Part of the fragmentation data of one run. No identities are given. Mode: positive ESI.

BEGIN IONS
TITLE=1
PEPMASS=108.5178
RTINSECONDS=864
77.998 999
85.991 777
86.007 476
87.009 777
95.010 349
96.003 491
99.945 444
END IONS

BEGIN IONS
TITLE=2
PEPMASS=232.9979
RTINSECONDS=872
129.078 184
131.951 151
132.960 645
150.966 254
151.034 146
152.908 151
162.961 429
172.974 203
173.963 561
174.019 137
189.975 212
190.964 386
191.974 999
192.954 221
192.979 457
202.123 132
206.930 155
208.971 160
209.986 801
210.973 368
214.987 240
233.000 198
END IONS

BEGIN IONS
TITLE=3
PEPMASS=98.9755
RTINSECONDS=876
77.999 75
87.005 85
89.014 158
90.948 37
97.010 66
98.975 999
END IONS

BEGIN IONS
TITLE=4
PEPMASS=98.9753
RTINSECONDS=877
82.997 87
87.006 460
88.006 99
90.946 75
98.976 999
END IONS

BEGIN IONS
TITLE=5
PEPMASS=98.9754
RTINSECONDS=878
78.004 107
82.962 33
87.004 214
88.947 32
94.128 42
96.010 47
97.015 65
98.977 999
END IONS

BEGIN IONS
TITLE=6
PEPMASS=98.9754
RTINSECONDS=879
77.979 96
80.972 84
87.004 379
87.109 42
90.947 78
93.116 45
96.010 126
97.009 81
98.975 999
END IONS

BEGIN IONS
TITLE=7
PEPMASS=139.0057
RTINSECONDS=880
79.023 175
92.015 89
98.976 999
99.947 68
116.966 175
116.986 271
120.995 193
126.973 271
127.034 111
128.972 89
132.984 86
134.945 128
END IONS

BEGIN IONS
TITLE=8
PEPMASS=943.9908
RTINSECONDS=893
125.029 68
357.707 84
365.200 88
460.859 68
474.752 72
499.234 128
502.945 76
550.839 104
557.740 92
571.671 124
646.619 68
673.751 92
701.744 88
713.512 76
715.332 72
772.277 116
779.353 144
817.759 80
826.637 80
907.132 84
923.025 80
943.994 999
END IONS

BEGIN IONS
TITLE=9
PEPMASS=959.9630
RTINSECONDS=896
123.051 99
188.238 81
464.408 94
578.715 197
596.747 94
642.836 143
645.852 116
669.788 121
673.792 90
677.551 85
677.956 103
692.276 112
709.819 107
717.312 99
723.672 103
749.793 121
751.362 112
800.830 99
922.007 202
949.300 99
957.984 215
959.969 999
END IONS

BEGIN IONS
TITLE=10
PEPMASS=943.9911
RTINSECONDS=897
147.992 59
201.929 78
413.918 62
430.760 78
499.242 86
561.422 83
590.654 51
632.120 62
702.678 102
712.836 62
716.663 62
728.819 78
738.554 54
758.778 70
772.657 70
779.266 70
818.877 59
823.687 67
849.495 86
921.992 54
940.671 81
943.993 999
END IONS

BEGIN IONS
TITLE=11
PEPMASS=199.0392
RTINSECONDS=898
90.951 97
98.976 446
100.942 61
111.983 142
116.986 136
129.995 39
132.959 309
134.999 94
142.953 134
150.971 163
155.975 999
156.976 68
157.979 82
158.011 32
159.969 61
173.984 571
174.985 89
175.985 142
177.005 46
END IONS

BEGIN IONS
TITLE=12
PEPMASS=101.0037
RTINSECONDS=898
81.958 42
88.006 55
89.003 63
90.947 79
98.953 63
98.976 999
END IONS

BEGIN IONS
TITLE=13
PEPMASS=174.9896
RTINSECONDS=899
84.962 107
90.948 337
98.975 341
100.947 69
111.984 209
114.947 65
116.986 152
128.989 68
129.994 112
131.950 88
131.974 135
132.958 999
133.927 69
133.964 54
142.955 364
143.950 54
149.963 170
150.969 692
155.976 640
157.973 54
165.002 55
167.971 77
END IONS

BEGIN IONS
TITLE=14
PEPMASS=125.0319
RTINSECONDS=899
78.034 134
80.052 152
81.071 33
84.962 85
97.993 48
98.975 33
102.947 39
103.024 39
106.027 71
106.073 57
110.974 36
112.933 41
123.056 999
123.088 38
END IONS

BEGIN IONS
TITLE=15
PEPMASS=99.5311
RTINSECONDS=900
87.005 999
88.009 538
89.942 269
97.012 519
97.988 384
END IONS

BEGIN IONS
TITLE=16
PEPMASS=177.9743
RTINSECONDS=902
84.961 50
92.049 50
98.976 999
113.982 54
116.987 210
120.956 54
129.942 46
129.964 73
132.960 84
134.961 55
134.998 115
137.962 42
139.018 40
139.962 42
144.992 54
147.840 80
150.127 42
158.012 44
158.964 63
158.996 44
161.957 40
175.988 107
END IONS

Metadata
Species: Mus musculus
Mass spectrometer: maXis
Health: autism spectrum disorder model
Project: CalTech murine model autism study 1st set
